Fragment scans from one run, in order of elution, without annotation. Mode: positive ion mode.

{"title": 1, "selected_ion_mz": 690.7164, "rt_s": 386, "Mz": [120.0816, 177.1116, 183.1098, 183.1475, 197.1326, 209.0943, 215.1340, 227.1031, 229.1547, 230.1099, 230.1580, 244.1267, 245.1124, 246.1169, 263.1355, 296.1924, 308.1649, 308.1985, 342.1825, 343.1910, 355.1607, 361.1974, 406.1917, 409.2433, 427.2708, 441.2516, 455.2609, 472.2893, 486.2697, 537.3051, 555.3357, 583.3229, 584.3299, 620.3335, 638.3574, 682.3909], "I": [5, 3, 5, 4, 4, 4, 5, 4, 21, 4, 4, 3, 100, 12, 3, 3, 4, 5, 12, 3, 4, 3, 6, 5, 4, 3, 11, 7, 6, 4, 5, 27, 12, 6, 10, 4]}

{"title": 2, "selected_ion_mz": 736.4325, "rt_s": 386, "Mz": [133.0890, 171.1126, 183.1483, 199.1049, 201.1244, 227.1042, 229.1565, 230.1079, 237.1194, 244.1302, 245.1112, 263.1365, 284.1260, 307.1270, 308.1276, 331.1552, 353.2246, 406.1937, 407.1977, 408.1967, 455.2566, 582.3013, 623.3090, 624.3275, 693.3924, 719.3794], "I": [1, 1, 2, 1, 2, 1, 5, 2, 1, 4, 2, 1, 1, 14, 2, 1, 2, 100, 18, 3, 1, 1, 2, 1, 1, 2]}

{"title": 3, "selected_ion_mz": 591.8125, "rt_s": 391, "Mz": [116.0706, 120.0811, 136.0713, 147.0773, 154.1200, 155.0764, 183.1498, 211.1398, 213.0854, 215.1423, 217.1216, 229.1563, 230.1122, 231.1244, 235.1140, 236.1373, 244.1180, 244.1370, 245.1255, 255.1117, 268.1683, 283.1017, 301.1956, 317.1891, 337.2230, 344.1978, 345.1782, 351.1601, 353.2272, 365.2180, 366.1714, 371.1749, 383.2296, 399.2023, 589.3196, 590.2897], "I": [8, 8, 5, 8, 16, 10, 16, 7, 9, 5, 7, 8, 100, 7, 7, 5, 6, 9, 11, 5, 5, 9, 5, 9, 16, 5, 21, 6, 5, 12, 9, 5, 5, 13, 6, 7]}

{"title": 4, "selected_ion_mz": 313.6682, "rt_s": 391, "Mz": [100.0459, 116.0704, 117.0755, 121.0672, 125.0026, 132.0527, 144.0016, 151.0345, 156.1068, 173.0938, 176.0648, 178.0601, 183.1496, 188.0444, 189.0432, 190.0651, 194.1177, 199.0480, 200.1602, 205.0743, 205.9385, 206.0558, 207.0591, 207.1163, 217.0653, 220.0156, 231.1106, 269.1076, 270.1516, 273.0684, 273.1334, 274.1390, 275.1365, 301.1283, 302.1318, 312.0832], "I": [1, 16, 1, 1, 1, 1, 1, 1, 3, 2, 1, 9, 4, 6, 1, 1, 2, 1, 2, 5, 1, 32, 3, 1, 2, 1, 1, 1, 1, 1, 100, 13, 3, 15, 2, 1]}

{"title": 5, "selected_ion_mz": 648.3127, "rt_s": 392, "Mz": [98.0630, 133.0897, 136.0781, 147.0755, 147.1049, 155.0879, 182.0822, 183.1483, 211.1091, 211.1410, 213.0877, 216.1404, 217.1113, 227.1325, 229.1535, 230.1126, 244.1277, 245.1283, 246.0792, 247.1241, 284.1261, 295.1179, 309.1801, 323.1119, 348.1893, 367.1476, 397.2263, 438.1763, 505.2522, 534.2347, 551.2608, 552.2649, 553.2953, 645.2991, 646.2939, 648.3149], "I": [4, 5, 5, 11, 4, 6, 4, 6, 6, 5, 8, 5, 4, 4, 8, 12, 32, 8, 4, 4, 6, 14, 4, 4, 12, 4, 5, 5, 18, 5, 17, 6, 5, 7, 4, 100]}

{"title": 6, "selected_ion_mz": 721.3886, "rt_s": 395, "Mz": [120.0803, 147.0744, 169.1318, 181.0518, 183.1504, 195.1147, 197.1256, 211.1427, 212.1061, 213.1221, 229.1522, 230.1141, 233.1261, 244.1276, 245.1157, 246.1181, 256.1220, 266.1312, 266.1486, 294.1946, 295.1004, 308.1936, 315.1397, 315.1668, 320.1593, 326.2130, 391.2399, 427.2231, 461.2377, 473.2685, 495.2522, 583.3149, 608.3073, 609.3064, 718.3585, 721.3922], "I": [3, 2, 3, 3, 9, 3, 3, 4, 4, 3, 16, 8, 3, 7, 9, 3, 3, 4, 4, 2, 3, 3, 3, 3, 3, 3, 3, 3, 5, 4, 4, 4, 31, 11, 3, 100]}

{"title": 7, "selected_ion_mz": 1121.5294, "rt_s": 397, "Mz": [204.0839, 227.0996, 229.1555, 230.1127, 245.1128, 274.0900, 308.2001, 337.2183, 338.2229, 342.1825, 344.1792, 359.1418, 360.1923, 365.2146, 366.2141, 383.2279, 397.1996, 409.2426, 428.2181, 440.2496, 583.3295, 594.3282, 595.3255, 596.3307, 612.3559, 638.3439, 673.3438, 827.4406, 870.4237, 923.4143, 926.5003, 1007.4835, 1008.4903, 1104.5125, 1105.5085, 1121.5344], "I": [1, 2, 3, 6, 10, 3, 2, 4, 4, 3, 3, 1, 2, 5, 2, 4, 1, 2, 1, 3, 5, 13, 5, 3, 2, 2, 2, 3, 2, 2, 3, 3, 2, 7, 5, 100]}

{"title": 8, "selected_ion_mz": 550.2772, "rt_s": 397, "Mz": [116.0705, 120.0827, 127.0843, 133.0640, 136.0761, 155.0816, 156.0861, 167.1180, 183.1482, 211.1447, 213.0857, 217.1310, 229.1557, 230.1120, 231.1149, 234.1157, 240.1682, 245.1091, 245.1317, 246.1357, 250.1551, 252.1329, 257.0976, 263.1435, 273.0973, 337.2239, 338.2251, 359.1590, 360.1603, 365.2189, 366.2155, 399.2054, 470.1840, 479.2420, 506.2332, 512.2752], "I": [4, 2, 2, 3, 3, 22, 3, 2, 34, 4, 16, 10, 7, 100, 11, 3, 8, 2, 4, 2, 3, 25, 2, 2, 3, 38, 11, 26, 9, 27, 4, 2, 3, 2, 5, 5]}

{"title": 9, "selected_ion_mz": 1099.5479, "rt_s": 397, "Mz": [155.0804, 183.1475, 184.1511, 213.0852, 229.1528, 230.1133, 245.1157, 252.1327, 337.2215, 338.2257, 342.1767, 344.1794, 359.1623, 360.1702, 365.2173, 366.2216, 440.2510, 462.2637, 497.2652, 506.2271, 507.2287, 576.3180, 577.3000, 583.3167, 594.3246, 595.3292, 596.3269, 603.2797, 609.3572, 660.3051, 661.3143, 842.4483, 870.4351, 871.4484, 872.4528, 1099.5508], "I": [3, 6, 2, 2, 2, 30, 3, 5, 41, 6, 1, 5, 9, 3, 75, 21, 9, 2, 1, 8, 2, 2, 3, 2, 100, 36, 8, 3, 2, 5, 2, 1, 7, 3, 1, 1]}

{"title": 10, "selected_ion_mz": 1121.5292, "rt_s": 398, "Mz": [204.0869, 227.1075, 229.1512, 230.1137, 231.1070, 244.1293, 245.1132, 284.1277, 326.2116, 337.2219, 338.2209, 343.1884, 344.1840, 365.2207, 366.2199, 376.1759, 397.2063, 428.2133, 440.2513, 441.2500, 456.2737, 472.2417, 583.3213, 584.3249, 594.3224, 595.3267, 616.3154, 781.4664, 827.4211, 927.5443, 1007.4915, 1032.6005, 1104.5052, 1105.5040, 1106.5168, 1121.5299], "I": [2, 2, 4, 6, 1, 4, 7, 2, 3, 3, 2, 1, 5, 9, 3, 1, 2, 2, 2, 1, 2, 2, 5, 3, 11, 7, 2, 3, 2, 2, 2, 2, 12, 4, 2, 100]}

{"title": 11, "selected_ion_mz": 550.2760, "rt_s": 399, "Mz": [120.0809, 127.0880, 133.0579, 136.0757, 155.0805, 177.1104, 183.0775, 183.1472, 184.1448, 213.0864, 217.1308, 226.0801, 229.0809, 229.1568, 230.1128, 231.1135, 232.1186, 234.1096, 240.1700, 244.1312, 245.1266, 252.1332, 253.1398, 262.0940, 303.1519, 337.2216, 338.2253, 359.1572, 360.1554, 365.2173, 366.2207, 399.2000, 434.2733, 485.3155, 506.2201, 512.2874], "I": [6, 2, 4, 4, 23, 4, 2, 27, 4, 15, 12, 2, 3, 4, 100, 8, 2, 3, 6, 3, 5, 17, 3, 3, 2, 45, 9, 28, 6, 18, 5, 5, 2, 2, 7, 3]}

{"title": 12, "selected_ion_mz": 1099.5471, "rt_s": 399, "Mz": [155.0815, 183.1497, 227.1134, 229.1516, 230.1123, 231.1109, 244.1264, 245.1112, 252.1313, 334.1328, 337.2235, 338.2244, 344.1813, 359.1565, 360.1599, 365.1676, 365.2169, 366.2201, 440.2478, 441.2514, 506.2288, 507.2254, 508.2483, 576.3243, 577.3007, 584.3195, 594.3246, 595.3260, 596.3303, 597.3381, 609.3471, 660.3049, 661.3068, 870.4454, 871.4708, 872.4589], "I": [5, 6, 2, 4, 29, 5, 3, 6, 5, 2, 41, 8, 5, 16, 2, 2, 76, 19, 12, 2, 8, 3, 2, 2, 4, 3, 100, 39, 12, 2, 2, 2, 2, 3, 4, 3]}

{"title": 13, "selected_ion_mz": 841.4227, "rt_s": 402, "Mz": [170.0582, 183.1460, 184.1516, 185.0731, 211.1362, 215.1436, 217.1316, 227.1037, 229.1534, 230.1123, 230.1542, 236.1352, 244.1328, 245.1151, 253.1516, 256.1084, 263.1374, 268.2019, 284.1003, 312.1471, 341.1603, 342.1616, 344.1802, 360.1905, 361.1414, 397.2037, 403.1690, 431.1676, 438.2122, 466.2084, 467.2141, 473.2698, 585.2784, 613.2828, 614.2794, 841.4254], "I": [7, 7, 7, 11, 6, 14, 43, 15, 100, 15, 16, 9, 7, 18, 7, 11, 9, 7, 12, 7, 75, 27, 16, 18, 7, 7, 13, 17, 12, 73, 23, 15, 13, 33, 14, 15]}

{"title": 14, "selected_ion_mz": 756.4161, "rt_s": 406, "Mz": [129.1000, 176.0364, 199.1098, 199.1781, 200.1052, 201.1240, 219.0809, 227.1019, 229.0647, 229.1178, 229.1555, 244.0940, 245.1127, 247.0717, 248.0776, 264.1003, 267.1328, 284.1561, 286.1419, 311.1324, 315.1304, 326.1732, 342.1967, 344.1804, 345.1828, 357.1270, 357.1766, 375.1331, 414.2029, 472.1472, 473.2654, 490.1585, 491.1617, 492.1570, 523.3221, 603.2432], "I": [4, 24, 8, 4, 7, 14, 5, 26, 7, 13, 8, 4, 10, 20, 6, 8, 25, 6, 5, 4, 5, 5, 6, 100, 18, 6, 6, 14, 9, 7, 4, 17, 5, 4, 4, 5]}

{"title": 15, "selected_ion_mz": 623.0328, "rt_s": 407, "Mz": [125.9897, 204.9746, 229.1509, 245.9346, 269.9329, 287.9488, 289.9452, 291.9405, 329.9600, 331.9527, 333.9498, 349.9613, 351.9602, 352.9409, 353.9534, 371.9685, 373.9636, 391.9733, 393.9695, 395.9688, 413.9738, 415.9708, 455.9868, 457.9820, 475.9965, 477.9893, 478.9918, 540.0050, 541.0092, 558.0148, 623.0327], "I": [4, 5, 7, 4, 4, 4, 7, 3, 3, 12, 3, 4, 9, 5, 6, 3, 5, 4, 22, 5, 11, 12, 18, 8, 21, 36, 4, 100, 14, 32, 94]}

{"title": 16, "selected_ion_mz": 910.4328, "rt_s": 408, "Mz": [169.1319, 191.0901, 215.1350, 217.0848, 229.1524, 230.1132, 230.1540, 244.1304, 245.1165, 272.1658, 274.0923, 286.1702, 292.1301, 330.1282, 344.1838, 359.1506, 360.1827, 383.2299, 384.2314, 385.2320, 405.2071, 406.2107, 427.2648, 428.2176, 468.2034, 539.2729, 583.3105, 638.3492, 649.3373, 650.3485, 661.2990, 797.3459, 798.2951, 798.3564, 799.3488, 910.4318], "I": [2, 1, 1, 1, 2, 1, 1, 1, 2, 1, 1, 1, 1, 1, 1, 1, 1, 3, 1, 1, 2, 1, 1, 1, 1, 1, 1, 1, 2, 1, 1, 8, 1, 4, 1, 100]}

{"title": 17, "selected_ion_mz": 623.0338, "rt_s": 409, "Mz": [183.1476, 204.9716, 229.1534, 241.0985, 287.9454, 288.9309, 289.9411, 290.9255, 331.9526, 351.9583, 353.9563, 373.9612, 393.9711, 413.9802, 415.9753, 455.9896, 457.9778, 475.9934, 477.9891, 478.9886, 540.0057, 541.0078, 558.0176, 559.0168, 623.0320], "I": [4, 4, 9, 3, 5, 4, 7, 4, 13, 8, 6, 6, 18, 11, 11, 21, 7, 21, 31, 5, 100, 12, 33, 4, 98]}

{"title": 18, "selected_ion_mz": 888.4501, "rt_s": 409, "Mz": [155.0819, 183.1482, 187.1012, 217.1345, 227.1006, 229.1534, 230.1086, 230.1582, 240.1716, 244.1302, 245.1234, 252.1333, 268.1620, 270.1391, 286.1752, 287.1764, 331.1653, 337.2209, 338.2238, 344.1853, 359.1585, 360.1626, 361.1649, 365.2213, 383.2278, 384.2289, 385.2419, 399.1981, 473.2779, 478.2312, 506.2263, 507.2289, 530.2944, 583.3203, 627.3546, 660.3060], "I": [6, 1, 1, 2, 2, 50, 1, 6, 1, 2, 2, 4, 1, 2, 18, 2, 1, 4, 1, 2, 22, 6, 1, 2, 100, 21, 2, 1, 2, 1, 7, 3, 1, 1, 1, 1]}

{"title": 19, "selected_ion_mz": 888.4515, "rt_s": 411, "Mz": [120.0827, 147.0753, 155.0806, 183.1494, 204.0843, 215.1385, 227.1033, 229.1536, 230.1142, 230.1557, 244.1298, 245.1242, 252.1289, 274.0977, 286.1746, 287.1750, 320.1629, 337.2247, 344.1811, 345.1876, 359.1582, 360.1628, 365.2238, 366.2152, 383.2282, 384.2330, 385.2372, 399.1951, 473.2690, 506.2231, 507.2291, 530.3008, 532.3158, 627.3678, 638.3555, 673.3771], "I": [3, 2, 7, 4, 3, 2, 2, 64, 3, 7, 5, 6, 6, 2, 25, 7, 2, 3, 7, 3, 28, 10, 4, 4, 100, 24, 3, 2, 3, 4, 3, 5, 2, 2, 5, 3]}

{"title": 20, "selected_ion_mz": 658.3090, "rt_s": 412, "Mz": [102.0557, 116.0729, 120.0762, 124.0790, 127.0753, 133.0877, 147.1004, 170.0602, 177.1114, 183.1484, 211.1443, 212.0945, 212.1455, 215.1357, 217.1379, 229.1598, 231.1209, 244.1312, 245.1138, 246.1218, 267.1326, 268.1373, 303.1407, 303.1837, 304.1895, 322.1617, 331.1754, 334.1479, 337.2258, 356.1715, 393.1903, 407.2278, 439.1806, 610.3547, 655.3789, 656.2167], "I": [6, 6, 5, 5, 5, 16, 5, 6, 9, 6, 9, 5, 4, 4, 11, 8, 5, 10, 100, 14, 47, 8, 7, 20, 4, 4, 11, 4, 5, 5, 5, 5, 5, 4, 5, 6]}

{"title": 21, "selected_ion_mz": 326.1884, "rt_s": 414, "Mz": [107.0456, 115.0886, 116.0690, 129.0663, 130.0552, 131.0485, 146.0631, 147.0777, 151.0890, 151.1233, 156.1364, 165.0623, 165.1016, 166.0717, 169.1304, 178.0755, 179.1165, 180.1181, 181.1283, 184.1322, 193.0997, 197.1276, 198.1304, 199.1065, 207.1109, 208.1181, 209.1179, 210.1258, 211.1428, 225.1223, 227.1036, 244.1280, 245.1331, 278.1884, 306.1869, 324.1896], "I": [3, 3, 7, 3, 8, 3, 7, 16, 3, 7, 7, 5, 5, 4, 26, 6, 100, 20, 4, 21, 4, 19, 10, 4, 41, 5, 4, 4, 5, 9, 18, 67, 4, 4, 3, 73]}

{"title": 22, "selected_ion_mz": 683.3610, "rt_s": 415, "Mz": [116.0722, 133.0596, 133.0832, 147.0764, 177.1048, 181.1344, 191.1259, 197.1296, 211.1431, 213.0865, 215.1353, 226.1040, 229.1540, 230.1119, 231.1176, 242.1073, 244.1277, 245.1153, 256.1473, 269.1073, 302.1566, 307.1235, 312.1835, 325.1884, 327.1899, 329.1827, 336.1952, 342.1990, 353.2295, 355.1828, 455.2696, 583.3260, 584.3270, 622.0506, 680.2993, 681.2917], "I": [2, 5, 1, 2, 1, 1, 2, 2, 2, 12, 2, 2, 3, 100, 10, 2, 5, 3, 1, 1, 2, 1, 2, 2, 2, 3, 2, 1, 2, 10, 2, 2, 2, 3, 2, 2]}

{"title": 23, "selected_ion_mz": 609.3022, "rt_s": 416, "Mz": [133.0844, 148.0786, 149.1120, 166.0890, 174.1213, 177.1073, 182.1157, 183.1198, 183.1454, 199.0851, 205.1397, 210.1198, 215.1410, 217.1133, 218.0766, 227.0788, 229.1514, 231.0577, 238.1436, 245.1172, 246.0941, 251.0795, 269.1814, 279.1269, 280.1069, 280.1429, 281.1466, 282.1441, 296.1122, 308.1406, 310.1315, 351.1314, 407.2347, 447.2690, 512.8419, 607.3077], "I": [10, 4, 4, 5, 4, 6, 4, 4, 7, 10, 4, 4, 10, 4, 4, 29, 15, 4, 5, 6, 4, 4, 4, 4, 6, 100, 20, 4, 4, 5, 4, 6, 6, 4, 4, 6]}

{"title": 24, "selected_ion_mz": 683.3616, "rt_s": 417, "Mz": [116.0704, 130.0644, 133.0828, 136.0782, 147.0813, 159.0937, 166.0880, 177.1120, 182.1122, 201.1191, 202.0875, 211.1517, 212.1050, 213.0885, 215.1437, 226.1485, 229.1546, 230.1129, 231.1137, 232.1235, 235.1095, 242.0950, 244.1281, 245.1107, 277.1364, 281.1466, 285.0767, 324.1447, 327.1936, 340.1848, 353.2280, 355.1496, 355.1865, 356.1817, 465.2561, 622.0368], "I": [2, 2, 2, 2, 3, 5, 3, 2, 2, 2, 2, 2, 2, 13, 2, 2, 8, 100, 13, 3, 2, 2, 14, 5, 3, 5, 2, 2, 3, 2, 3, 2, 13, 2, 2, 6]}

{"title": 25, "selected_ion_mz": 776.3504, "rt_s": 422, "Mz": [133.0583, 136.0741, 159.0764, 185.0939, 187.0717, 197.1250, 199.1115, 203.1017, 204.1053, 211.1395, 225.1240, 229.1557, 230.1173, 233.1351, 244.1275, 247.1414, 259.1468, 261.1189, 284.1383, 294.1422, 300.1558, 322.1373, 326.1677, 340.1504, 365.1803, 366.1664, 367.1691, 383.1901, 384.1885, 393.1810, 411.1857, 412.1902, 529.2452, 546.2571, 574.2491, 575.2458], "I": [3, 14, 27, 4, 5, 6, 3, 100, 14, 4, 17, 6, 5, 3, 5, 3, 4, 7, 3, 5, 3, 3, 3, 8, 10, 21, 8, 21, 6, 3, 81, 9, 3, 3, 14, 4]}

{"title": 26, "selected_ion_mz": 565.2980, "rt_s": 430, "Mz": [112.0402, 115.0855, 133.0623, 193.0960, 194.1021, 212.0995, 213.0862, 221.0916, 222.0922, 225.1207, 226.1183, 227.1192, 229.1517, 230.1123, 231.1174, 242.1458, 243.1393, 244.1308, 245.1042, 293.1073, 311.2091, 318.1431, 319.1438, 329.1803, 330.1841, 335.1717, 339.2000, 340.1992, 342.1807, 353.1814, 446.1999, 447.2036, 451.2108, 468.2451, 469.2425, 559.2904], "I": [3, 6, 2, 65, 4, 2, 17, 40, 4, 3, 45, 6, 3, 100, 13, 3, 4, 4, 3, 2, 3, 4, 3, 5, 2, 5, 11, 3, 3, 3, 18, 2, 3, 27, 7, 5]}

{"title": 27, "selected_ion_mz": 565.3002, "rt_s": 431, "Mz": [133.0630, 133.0811, 152.1092, 175.0992, 193.0968, 194.0908, 195.1087, 198.1284, 213.0865, 217.1162, 221.0921, 222.0981, 226.1189, 227.1179, 228.1086, 229.1550, 230.1125, 231.1144, 242.1477, 243.1345, 244.1292, 283.2867, 318.1477, 329.1775, 335.1633, 339.2042, 341.1953, 356.2131, 440.2501, 446.2045, 447.2046, 451.2204, 454.2218, 468.2458, 469.2486, 559.2896], "I": [5, 3, 3, 3, 71, 6, 5, 6, 14, 4, 37, 6, 37, 4, 4, 6, 100, 14, 5, 10, 3, 3, 11, 7, 5, 10, 4, 6, 6, 12, 4, 5, 3, 21, 11, 9]}

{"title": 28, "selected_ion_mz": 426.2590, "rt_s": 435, "Mz": [101.0707, 125.1198, 132.0709, 133.0629, 141.0963, 180.0622, 181.0502, 184.1378, 191.0722, 196.1351, 205.9364, 206.1566, 207.1516, 209.0808, 211.0642, 213.0612, 215.1356, 216.1375, 217.1344, 227.0775, 228.1597, 239.2375, 270.1106, 292.0966, 294.1533, 324.1291, 325.1568, 345.1369, 345.2226, 402.1543, 410.1770], "I": [6, 6, 7, 10, 6, 7, 7, 9, 5, 6, 7, 6, 6, 7, 7, 6, 100, 12, 5, 14, 5, 5, 7, 6, 6, 7, 6, 6, 6, 6, 7]}

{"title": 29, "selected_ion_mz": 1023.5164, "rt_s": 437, "Mz": [154.0682, 200.1436, 202.0850, 211.1420, 212.0983, 215.1387, 217.1339, 229.1595, 230.1025, 244.1236, 245.1110, 246.1192, 274.0908, 283.1208, 355.1609, 383.2285, 384.2281, 405.2059, 473.2633, 488.2688, 511.2822, 534.2512, 555.3219, 576.3047, 583.3318, 584.3279, 589.2684, 607.2089, 638.3412, 704.3645, 781.4596, 827.4302, 828.4416, 910.4331, 911.4438, 1023.5167], "I": [2, 2, 2, 2, 2, 2, 2, 2, 2, 2, 12, 3, 7, 2, 2, 3, 2, 5, 2, 2, 2, 2, 2, 3, 3, 2, 2, 2, 2, 2, 2, 4, 2, 5, 2, 100]}

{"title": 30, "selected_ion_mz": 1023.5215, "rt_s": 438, "Mz": [200.1401, 229.1119, 229.1549, 230.1111, 230.1677, 245.1142, 274.0922, 283.1256, 286.1799, 321.1508, 326.1987, 340.1696, 342.1787, 360.1948, 361.1938, 383.2276, 384.2235, 405.2060, 420.1418, 427.2663, 435.1980, 458.2830, 472.2895, 583.3315, 594.3027, 638.3442, 649.3242, 683.3972, 779.4440, 823.4560, 827.4327, 910.4351, 911.4289, 912.4537, 1020.4500, 1023.5212], "I": [3, 2, 4, 4, 2, 12, 2, 2, 2, 2, 2, 2, 2, 2, 2, 6, 4, 2, 2, 2, 2, 3, 2, 4, 3, 2, 2, 2, 2, 2, 6, 6, 3, 2, 2, 100]}

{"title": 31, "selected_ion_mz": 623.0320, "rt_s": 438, "Mz": [229.1560, 245.9327, 269.9367, 287.9485, 289.9410, 290.9238, 291.9395, 292.9226, 311.9459, 329.9589, 331.9544, 351.9625, 353.9531, 373.9634, 393.9706, 395.9650, 413.9755, 414.9641, 415.9731, 416.9645, 455.9857, 457.9848, 475.9920, 477.9896, 478.9854, 540.0072, 541.0073, 558.0153, 559.0167, 621.4166, 623.0312], "I": [4, 4, 5, 6, 7, 5, 5, 4, 4, 4, 11, 10, 5, 4, 19, 6, 13, 3, 12, 5, 27, 8, 18, 38, 5, 100, 12, 31, 3, 5, 86]}

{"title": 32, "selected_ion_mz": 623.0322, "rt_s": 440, "Mz": [229.1553, 287.9444, 289.9438, 290.9240, 309.9471, 311.9486, 329.9573, 331.9549, 349.9615, 351.9560, 353.9562, 373.9651, 393.9702, 413.9776, 414.9621, 415.9735, 455.9862, 457.9836, 475.9916, 477.9889, 478.9825, 494.0111, 495.9979, 540.0072, 541.0079, 558.0164, 559.0222, 621.4219, 623.0334], "I": [5, 4, 6, 3, 3, 3, 4, 12, 4, 6, 8, 4, 26, 8, 4, 17, 15, 7, 20, 36, 5, 4, 3, 85, 14, 29, 5, 9, 100]}

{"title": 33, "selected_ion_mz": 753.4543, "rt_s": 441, "Mz": [154.1201, 159.0846, 169.1328, 174.1263, 182.1151, 183.1169, 183.1495, 197.1306, 211.1457, 215.1393, 229.1197, 229.1535, 230.1108, 231.0806, 244.1285, 245.1255, 253.1902, 279.1725, 281.1861, 282.1869, 286.1380, 287.2068, 315.2110, 342.1780, 359.1393, 360.1856, 363.1790, 376.2247, 377.2168, 378.2256, 412.2531, 440.2457, 473.2249, 473.2761, 474.2784, 475.2748], "I": [13, 3, 4, 5, 18, 3, 4, 4, 5, 4, 6, 7, 8, 6, 22, 10, 8, 6, 9, 3, 4, 5, 9, 5, 4, 7, 3, 13, 6, 3, 7, 4, 4, 100, 37, 6]}

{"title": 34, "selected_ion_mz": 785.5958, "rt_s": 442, "Mz": [133.0821, 135.1172, 161.1299, 163.1529, 169.1317, 175.1490, 181.1214, 189.0864, 189.1637, 197.0431, 215.1359, 221.1550, 230.1534, 243.2145, 244.1333, 245.1110, 247.1619, 263.1404, 275.1983, 313.1371, 315.1596, 339.2663, 345.1427, 351.1801, 356.1192, 357.2771, 358.2810, 359.2831, 360.1985, 397.1701, 433.1902, 454.1878, 473.2810, 567.2633, 658.3799, 782.3954], "I": [4, 4, 3, 5, 5, 7, 5, 3, 5, 4, 4, 10, 3, 4, 4, 7, 4, 4, 3, 3, 3, 8, 4, 3, 3, 100, 30, 5, 4, 3, 3, 3, 4, 3, 3, 3]}

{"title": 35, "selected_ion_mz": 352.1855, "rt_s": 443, "Mz": [120.0813, 139.0584, 140.0345, 149.0939, 168.1053, 175.0818, 179.1161, 183.1193, 193.0964, 194.0948, 207.1059, 233.0701, 235.1066, 236.1169, 239.1015, 245.1609, 247.0897, 293.1791, 298.1260, 307.1697, 311.1450], "I": [5, 7, 12, 5, 8, 14, 53, 5, 100, 14, 5, 5, 30, 7, 6, 6, 8, 5, 5, 10, 6]}

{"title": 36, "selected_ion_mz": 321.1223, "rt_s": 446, "Mz": [101.0750, 119.0549, 122.0971, 144.0409, 146.0562, 158.0583, 164.1073, 179.1607, 185.0582, 188.0649, 203.1801, 208.0344, 218.0959, 220.0988, 222.1094, 232.0965, 233.1052, 245.1068, 246.1128, 247.1127, 250.2534, 256.1025, 257.1042, 258.1077, 259.1160, 275.1165, 286.1072, 319.2200, 321.1259], "I": [5, 4, 6, 12, 6, 15, 6, 5, 6, 5, 7, 5, 11, 5, 5, 34, 10, 100, 43, 11, 5, 8, 49, 16, 7, 19, 8, 7, 39]}

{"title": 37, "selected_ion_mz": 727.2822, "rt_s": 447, "Mz": [116.0692, 173.0950, 183.1485, 184.1126, 210.0896, 213.1239, 217.1338, 219.0848, 223.0697, 225.1611, 226.0978, 229.1192, 229.1610, 244.1286, 245.1320, 247.0861, 248.0875, 333.1526, 336.0911, 336.1486, 337.1519, 337.2258, 344.1790, 354.1620, 362.1266, 363.1835, 364.1438, 364.2121, 365.1445, 365.2000, 367.1690, 376.1720, 386.1247, 391.1428, 411.1836, 537.2926], "I": [3, 3, 5, 3, 3, 8, 4, 8, 3, 3, 3, 3, 9, 11, 6, 76, 18, 3, 3, 100, 18, 4, 3, 3, 4, 7, 49, 4, 16, 7, 3, 3, 10, 3, 4, 3]}

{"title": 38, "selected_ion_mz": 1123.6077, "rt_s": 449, "Mz": [199.1094, 227.1051, 242.1484, 247.1277, 295.1645, 296.1676, 314.1859, 343.1854, 344.1793, 345.1852, 392.2161, 393.2233, 394.2369, 454.2282, 455.2704, 456.2812, 472.2429, 473.2392, 486.2717, 511.2910, 512.2986, 539.2834, 540.2890, 541.2884, 583.3227, 584.3240, 585.3299, 624.3663, 652.3712, 653.3757, 654.3739, 669.3900, 780.4223, 781.4373, 782.4311, 926.4965], "I": [5, 14, 6, 4, 63, 18, 12, 5, 87, 16, 47, 14, 4, 11, 15, 5, 34, 5, 9, 32, 11, 100, 27, 6, 55, 27, 9, 8, 81, 31, 8, 9, 33, 17, 6, 6]}

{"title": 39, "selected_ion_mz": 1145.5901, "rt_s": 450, "Mz": [96.0458, 211.1418, 212.1028, 215.0540, 229.1513, 245.1095, 260.1208, 261.1191, 283.1130, 293.1150, 295.1627, 315.0819, 326.1697, 331.1620, 344.1834, 430.2788, 454.2358, 455.3151, 460.1427, 461.2953, 473.2331, 483.2329, 556.2746, 583.3241, 584.3216, 589.3003, 599.3004, 601.2829, 652.3647, 696.2247, 748.4075, 827.4319, 851.3615, 1132.1057, 1145.5900], "I": [4, 5, 4, 4, 6, 5, 5, 4, 4, 4, 5, 5, 4, 4, 6, 4, 4, 4, 4, 4, 6, 4, 4, 7, 5, 4, 4, 4, 4, 4, 4, 6, 4, 4, 100]}

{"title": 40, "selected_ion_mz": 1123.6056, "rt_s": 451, "Mz": [213.1236, 227.1023, 228.1067, 245.1163, 247.1247, 295.1631, 296.1696, 314.1873, 342.1840, 344.1818, 345.1800, 346.1901, 392.2181, 393.2185, 454.2270, 455.2078, 455.2676, 472.2351, 473.2476, 486.2779, 511.2898, 512.2950, 539.2851, 540.2838, 541.2866, 583.3216, 584.3245, 585.3269, 624.3698, 652.3701, 653.3731, 654.3678, 669.3992, 780.4320, 781.4335, 782.4398], "I": [7, 11, 8, 7, 13, 62, 17, 19, 11, 84, 9, 6, 66, 9, 10, 12, 8, 33, 10, 8, 29, 7, 100, 25, 7, 58, 17, 9, 8, 75, 27, 9, 7, 24, 10, 8]}

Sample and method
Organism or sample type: Cutibacterium acnes
Acquired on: maXis
Setting: anaerobic culture
Treatment: monoculture
Material: culture supernatant XAD16 extract
Strain: KPA171202
Medium: BHI liquid medium
Method: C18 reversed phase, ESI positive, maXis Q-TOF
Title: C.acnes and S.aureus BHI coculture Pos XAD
